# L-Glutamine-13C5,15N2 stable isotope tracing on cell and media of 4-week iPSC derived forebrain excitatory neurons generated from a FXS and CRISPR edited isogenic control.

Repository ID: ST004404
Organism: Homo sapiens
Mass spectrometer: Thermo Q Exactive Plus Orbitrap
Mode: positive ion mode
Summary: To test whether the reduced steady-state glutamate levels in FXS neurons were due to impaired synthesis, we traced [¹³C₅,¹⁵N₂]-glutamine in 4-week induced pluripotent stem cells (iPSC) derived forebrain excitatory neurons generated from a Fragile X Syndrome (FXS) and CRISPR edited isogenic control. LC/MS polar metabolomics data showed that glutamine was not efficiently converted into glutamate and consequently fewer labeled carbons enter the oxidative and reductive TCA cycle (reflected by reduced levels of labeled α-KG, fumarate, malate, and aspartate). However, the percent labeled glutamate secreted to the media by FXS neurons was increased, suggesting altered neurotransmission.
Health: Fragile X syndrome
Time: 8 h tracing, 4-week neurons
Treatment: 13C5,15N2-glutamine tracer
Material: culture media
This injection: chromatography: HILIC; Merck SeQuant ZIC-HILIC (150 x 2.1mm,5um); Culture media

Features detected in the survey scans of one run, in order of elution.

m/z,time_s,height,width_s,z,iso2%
300.892,878,3.4e4,12,-,-
221.074,880,5.1e4,94,-,-
212.085,880,4.4e4,19,-,-
154.087,881,7.5e5,6,-,-
164.930,881,6.2e5,222,-,-
137.071,881,5.3e5,9,-,-
168.946,881,1.7e5,7,-,-
120.102,881,1.6e5,10,-,-
220.118,881,1.5e5,13,-,-
284.889,881,9.6e4,13,-,-
156.991,881,9.3e4,215,-,-
89.055,881,8.0e4,26,-,-
274.910,881,7.9e4,13,-,-
254.175,881,5.4e4,73,-,-
183.102,881,4.2e4,52,-,-
250.892,881,3.4e4,15,-,-
146.093,882,7.5e4,110,-,-
286.310,882,5.5e4,143,-,-
185.165,882,4.8e4,57,-,-
139.098,882,4.7e4,45,-,-
164.093,882,4.2e4,17,-,-
212.128,882,4.2e4,9,-,-
200.201,882,4.2e4,28,-,-
173.137,882,4.0e4,9,-,-
200.238,882,3.7e4,17,-,-
351.938,882,3.7e4,16,-,-
97.077,884,6.1e5,183,-,-
268.212,884,6.9e4,125,-,-
137.107,884,6.6e4,67,-,-
142.098,884,5.5e4,51,-,-
195.113,884,5.1e4,32,-,-
232.170,884,4.0e4,64,-,-
121.102,884,3.8e4,20,-,-
192.175,884,3.6e4,22,-,-
160.902,884,3.4e4,10,-,-
252.164,885,8.2e4,65,-,-
133.076,885,5.8e4,19,-,-
185.129,885,4.7e4,22,-,-
173.117,885,4.3e4,6,-,-
151.035,887,6.4e4,129,-,-
223.192,887,5.7e4,6,-,-
195.975,887,5.5e4,29,-,-
209.190,887,5.5e4,62,-,-
191.180,887,5.3e4,57,-,-
203.956,887,5.0e4,22,-,-
228.196,888,8.4e4,64,-,-
126.077,888,5.0e4,48,-,-
164.082,890,7.0e4,312,-,-
150.027,890,6.1e4,171,-,-
142.142,890,4.8e4,20,-,-
107.086,890,4.3e4,57,-,-
428.276,891,2.1e5,123,-,-
230.175,891,5.3e4,97,-,-
160.116,891,4.8e4,61,-,-
197.092,891,4.7e4,64,-,-
157.989,891,4.4e4,13,-,-
183.149,891,3.7e4,17,-,-
398.265,893,4.8e4,44,-,-
132.150,893,4.7e4,39,-,-
258.243,893,4.0e4,52,-,-
190.144,893,3.9e4,19,-,-
234.149,893,3.3e4,19,-,-
436.342,894,9.5e4,117,-,-
309.227,894,6.7e4,87,-,-
149.096,894,4.7e4,65,-,-
297.242,894,4.6e4,38,-,-
211.108,894,4.1e4,32,-,-
145.934,894,3.8e4,7,-,-
213.149,894,3.7e4,13,-,-
290.269,895,5.2e4,84,-,-
358.234,895,4.6e4,14,-,-
224.112,897,2.0e5,128,-,-
140.038,897,8.4e4,125,-,-
184.133,897,6.6e4,141,-,-
143.118,897,5.4e4,70,-,-
215.158,897,4.7e4,180,-,-
188.092,897,4.2e4,33,-,-
200.165,897,4.2e4,13,-,-
417.377,898,1.5e5,104,-,-
279.102,898,6.8e4,80,-,-
235.181,898,6.2e4,70,-,-
122.060,898,3.5e4,16,-,-
284.197,900,2.6e5,122,-,-
170.081,900,5.7e4,17,-,-
187.144,900,5.4e4,35,-,-
103.132,900,4.5e4,16,-,-
339.264,901,3.5e5,126,-,-
268.177,901,1.1e5,126,-,-
195.138,901,5.6e4,109,-,-
217.191,901,4.7e4,10,-,-
71.069,901,4.6e4,19,-,-
158.922,901,4.4e4,20,-,-
189.123,901,3.9e4,10,-,-
115.076,901,3.8e4,10,-,-
365.207,903,5.4e4,32,-,-
232.170,903,4.1e4,16,-,-
185.117,903,4.0e4,41,-,-
124.053,903,4.0e4,12,-,-
225.196,903,3.8e4,10,-,-
72.083,904,1.2e5,19,-,-
168.069,904,6.4e4,32,-,-
136.112,904,6.1e4,19,-,-
135.117,904,5.2e4,9,-,-
326.280,904,5.1e4,87,-,-
173.117,904,5.1e4,22,-,-
221.075,904,4.7e4,16,-,-
132.089,904,3.9e4,9,-,-
141.091,904,3.9e4,12,-,-
454.870,904,3.9e4,20,-,-
220.133,906,1.0e5,138,-,-
340.268,906,7.3e4,101,-,-
113.060,906,5.7e4,142,-,-
209.165,906,5.5e4,52,-,-
313.176,906,5.5e4,128,-,-
164.093,906,5.4e4,17,-,-
183.102,906,4.7e4,22,-,-
193.122,906,4.7e4,10,-,-
179.093,907,6.7e4,210,-,-
429.279,907,5.3e4,61,-,-
212.165,907,5.0e4,117,-,-
219.983,907,4.7e4,10,-,-
310.216,909,7.3e4,99,-,-
192.175,909,4.0e4,10,-,-
303.921,909,3.9e4,20,-,-
383.217,910,6.3e4,174,-,-
202.918,910,5.1e4,28,-,-
126.078,910,4.8e4,9,-,-
203.956,913,4.1e4,17,-,-
195.975,913,3.9e4,7,-,-
119.090,913,3.6e4,9,-,-
284.961,914,7.4e4,129,-,-
223.169,914,7.2e4,129,-,-
195.138,914,6.3e4,71,-,-
119.040,914,5.6e4,26,-,-
150.113,914,4.3e4,17,-,-
190.144,914,3.9e4,17,-,-
373.322,914,3.8e4,16,-,-
125.096,914,3.8e4,16,-,-
187.108,916,7.0e4,87,-,-
98.080,916,5.0e4,15,-,-
97.065,916,4.8e4,20,-,-
126.103,916,4.8e4,20,-,-
234.149,916,4.6e4,20,-,-
103.132,916,4.6e4,13,-,-
150.066,916,4.0e4,17,-,-
73.078,916,4.0e4,10,-,-
220.118,917,6.2e4,26,-,-
194.154,917,5.9e4,138,-,-
311.269,917,5.3e4,59,-,-
198.149,917,4.9e4,13,-,-
193.109,917,4.3e4,52,-,-
365.207,917,3.8e4,15,-,-
267.174,919,7.2e5,120,-,-
200.128,919,5.4e4,242,-,-
351.937,919,5.0e4,14,-,-
182.081,919,4.5e4,14,-,-
150.055,919,4.2e4,13,-,-
195.113,919,3.6e4,13,-,-
286.213,919,3.5e4,13,-,-
206.139,920,1.7e5,145,-,-
398.265,920,6.6e4,64,-,-
160.116,920,5.2e4,7,-,-
115.070,920,4.9e4,71,-,-
159.100,920,4.9e4,45,-,-
198.001,920,4.3e4,26,-,-
83.050,922,5.2e4,26,-,-
79.042,922,4.6e4,20,-,-
162.929,922,4.5e4,29,-,-
217.191,922,4.5e4,10,-,-
186.113,923,7.0e4,133,-,-
181.097,923,7.0e4,113,-,-
198.128,923,5.6e4,109,-,-
177.128,923,5.6e4,62,-,-
221.074,923,5.2e4,19,-,-
78.956,923,5.0e4,20,-,-
183.102,923,4.0e4,13,-,-
132.077,924,3.0e5,10,-,-
133.086,924,5.9e4,136,-,-
126.078,924,5.4e4,23,-,-
206.190,924,4.9e4,46,-,-
135.117,924,4.8e4,16,-,-
173.092,924,4.8e4,81,-,-
208.170,926,6.4e4,136,-,-
115.076,926,4.9e4,41,-,-
203.184,926,4.6e4,22,-,-
133.101,926,3.9e4,41,-,-
200.238,926,3.9e4,28,-,-
400.244,927,6.3e4,139,-,-
170.081,927,5.4e4,17,-,-
139.098,927,5.1e4,12,-,-
114.105,927,4.7e4,90,-,-
226.180,927,4.7e4,78,-,-
211.108,927,3.8e4,27,-,-
301.147,929,6.7e4,62,-,-
164.107,929,6.5e4,109,-,-
173.165,929,6.4e4,132,-,-
197.017,929,6.4e4,184,-,-
159.077,929,6.3e4,103,-,-
107.086,929,4.4e4,28,-,-
196.126,929,4.2e4,9,-,-
222.149,929,4.0e4,13,-,-
219.983,929,4.0e4,10,-,-
143.118,929,3.9e4,26,-,-
186.222,929,3.8e4,12,-,-
184.108,929,3.6e4,16,-,-
374.903,930,1.1e5,74,-,-
185.129,930,5.5e4,16,-,-
171.077,930,4.7e4,9,-,-
187.144,930,4.3e4,20,-,-
358.233,930,4.2e4,59,-,-
416.374,932,5.7e5,130,-,-
159.162,932,9.1e4,59,-,-
214.099,932,8.8e4,98,-,-
130.123,932,8.5e4,132,-,-
183.113,932,6.8e4,127,-,-
126.128,932,6.4e4,146,-,-
200.165,932,5.9e4,28,-,-
198.001,932,4.9e4,35,-,-
251.200,932,4.4e4,13,-,-
203.956,932,4.3e4,10,-,-
285.181,932,4.2e4,20,-,-
147.069,932,3.7e4,10,-,-
110.097,933,1.6e5,81,-,-
149.082,933,1.1e5,170,-,-
201.160,933,6.4e4,136,-,-
182.024,933,5.9e4,181,-,-
108.056,933,5.8e4,30,-,-
292.142,933,5.5e4,40,-,-
192.138,933,5.4e4,143,-,-
181.031,933,5.3e4,33,-,-
85.040,933,4.3e4,14,-,-
454.870,933,4.3e4,22,-,-
189.123,933,4.1e4,17,-,-
220.170,933,3.9e4,14,-,-
113.060,935,5.8e4,52,-,-
375.937,935,5.5e4,72,-,-
133.076,935,4.9e4,36,-,-
157.989,935,4.5e4,16,-,-
145.934,935,3.7e4,10,-,-
314.269,936,6.9e4,145,-,-
129.055,936,6.6e4,43,-,-
212.128,936,5.0e4,46,-,-
219.989,936,4.0e4,16,-,-
84.081,937,8.0e5,43,1,-
180.102,937,8.6e4,148,-,-
238.180,937,7.1e4,96,-,-
128.144,937,6.8e4,87,-,-
135.081,937,5.4e4,87,-,-
212.106,937,5.1e4,25,-,-
121.101,937,4.9e4,13,-,-
144.077,939,7.2e4,126,-,-
176.092,939,6.9e4,122,-,-
178.086,939,6.6e4,107,-,-
186.961,939,5.3e4,17,-,-
213.094,939,4.9e4,42,-,-
284.889,939,3.8e4,9,-,-
234.185,940,8.7e4,117,-,-
178.098,940,5.3e4,42,-,-
159.100,940,5.0e4,36,-,-
123.117,940,4.7e4,26,-,-
172.146,940,4.7e4,12,-,-
234.149,940,4.6e4,13,-,-
142.142,942,5.1e4,46,-,-
107.086,942,5.0e4,13,-,-
163.033,942,4.9e4,13,-,-
202.918,942,4.2e4,9,-,-
178.108,942,3.8e4,12,-,-
365.207,942,3.6e4,19,-,-
162.929,943,4.7e4,19,-,-
116.082,943,4.1e4,12,-,-
324.217,945,1.3e5,132,-,-
237.196,945,6.1e4,141,-,-
225.196,945,5.0e4,20,-,-
132.077,946,3.8e5,10,-,-
127.050,946,6.9e4,139,-,-
254.175,946,6.4e4,72,-,-
220.118,946,5.9e4,14,-,-
97.065,948,6.7e4,46,-,-
174.113,948,6.7e4,142,-,-
133.101,948,6.1e4,39,-,-
88.079,948,5.1e4,10,-,-
221.017,948,4.7e4,20,-,-
79.042,948,4.6e4,33,-,-
188.092,948,3.6e4,9,-,-
74.099,949,1.2e5,46,-,-
240.143,949,6.5e4,74,-,-
214.217,949,4.5e4,19,-,-
185.184,949,3.9e4,14,-,-
186.944,951,2.8e5,62,-,-
297.960,951,8.0e4,65,-,-
203.956,951,7.3e4,23,-,-
74.095,952,1.1e5,17,-,-
244.903,952,8.8e4,43,-,-
143.040,953,2.1e5,158,-,-
178.086,953,5.1e4,20,-,-
203.184,953,4.9e4,13,-,-
126.075,953,4.7e4,12,-,-
160.965,953,4.6e4,17,-,-
296.926,955,8.7e4,56,-,-
141.077,955,4.7e4,27,-,-
178.098,955,4.7e4,33,-,-
209.165,955,4.0e4,13,-,-
311.269,956,5.4e4,29,-,-
75.064,956,4.7e4,20,-,-
173.117,956,4.2e4,17,-,-
194.085,958,3.2e5,125,-,-
142.098,958,4.9e4,38,-,-
107.086,958,4.8e4,6,-,-
284.889,958,4.0e4,22,-,-
200.237,959,4.7e4,45,-,-
222.149,959,4.1e4,23,-,-
105.045,961,4.5e4,13,-,-
214.253,961,4.4e4,17,-,-
195.113,961,4.2e4,7,-,-
197.092,961,4.2e4,32,-,-
174.149,962,5.8e4,117,-,-
108.045,962,5.4e4,32,-,-
76.040,962,4.1e4,19,-,-
184.108,962,3.8e4,13,-,-
83.061,964,7.9e5,51,-,-
115.051,964,6.4e4,184,-,-
127.123,964,6.3e4,111,-,-
164.093,964,5.7e4,68,-,-
170.081,964,5.2e4,16,-,-
75.058,964,4.4e4,7,-,-
103.132,964,4.3e4,19,-,-
188.942,964,4.2e4,26,-,-
190.144,964,3.8e4,16,-,-
94.046,964,3.6e4,12,-,-
279.093,965,7.3e4,152,-,-
170.093,965,6.2e4,62,-,-
183.149,965,4.6e4,19,-,-
136.112,965,4.4e4,19,-,-
186.912,966,2.3e5,39,-,-
100.040,966,9.4e4,200,-,-
137.107,966,6.1e4,53,-,-
211.097,966,5.6e4,101,-,-
119.040,966,5.1e4,53,-,-
223.192,966,4.9e4,23,-,-
242.879,966,4.4e4,12,-,-
258.243,966,4.2e4,33,-,-
365.105,966,4.1e4,16,-,-
145.986,966,3.9e4,13,-,-
187.945,966,3.7e4,14,-,-
120.973,968,1.6e5,184,-,-
241.155,968,1.2e5,133,-,-
143.118,968,5.8e4,33,-,-
218.949,968,5.8e4,27,-,-
332.901,968,5.5e4,23,-,-
78.956,968,5.1e4,22,-,-
173.117,968,4.4e4,7,-,-
383.217,968,4.0e4,25,-,-
155.093,968,3.7e4,14,-,-
309.227,969,5.9e4,42,-,-
362.898,969,4.6e4,10,-,-
172.146,969,4.1e4,26,-,-
104.107,971,7.8e5,25,-,-
75.100,971,7.5e5,130,-,-
429.279,971,5.8e4,48,-,-
235.181,971,5.6e4,49,-,-
139.098,971,4.7e4,29,-,-
285.200,971,4.5e4,13,-,-
196.126,971,4.3e4,17,-,-
193.123,972,5.9e4,20,-,-
268.893,974,6.9e4,39,-,-
187.108,974,5.7e4,20,-,-
184.920,974,5.0e4,26,-,-
200.165,974,4.2e4,12,-,-
202.922,975,1.4e5,39,-,-
292.908,975,1.3e5,32,-,-
356.856,975,5.1e4,7,-,-
125.091,975,3.9e4,9,-,-
86.084,975,3.7e4,12,-,-
226.905,977,2.9e5,22,-,-
358.880,977,9.6e4,17,-,-
332.869,977,8.2e4,6,-,-
279.102,977,6.1e4,74,-,-
308.886,977,5.8e4,13,-,-
135.117,977,4.0e4,22,-,-
212.128,978,5.1e4,12,-,-
156.102,979,9.7e4,155,-,-
99.067,979,7.4e4,126,-,-
105.034,979,6.0e4,173,-,-
464.844,979,5.6e4,7,-,-
149.096,981,5.7e4,78,-,-
187.144,981,4.7e4,32,-,-
206.191,982,5.9e4,39,-,-
156.150,984,1.2e5,110,-,-
167.154,984,8.3e4,84,-,-
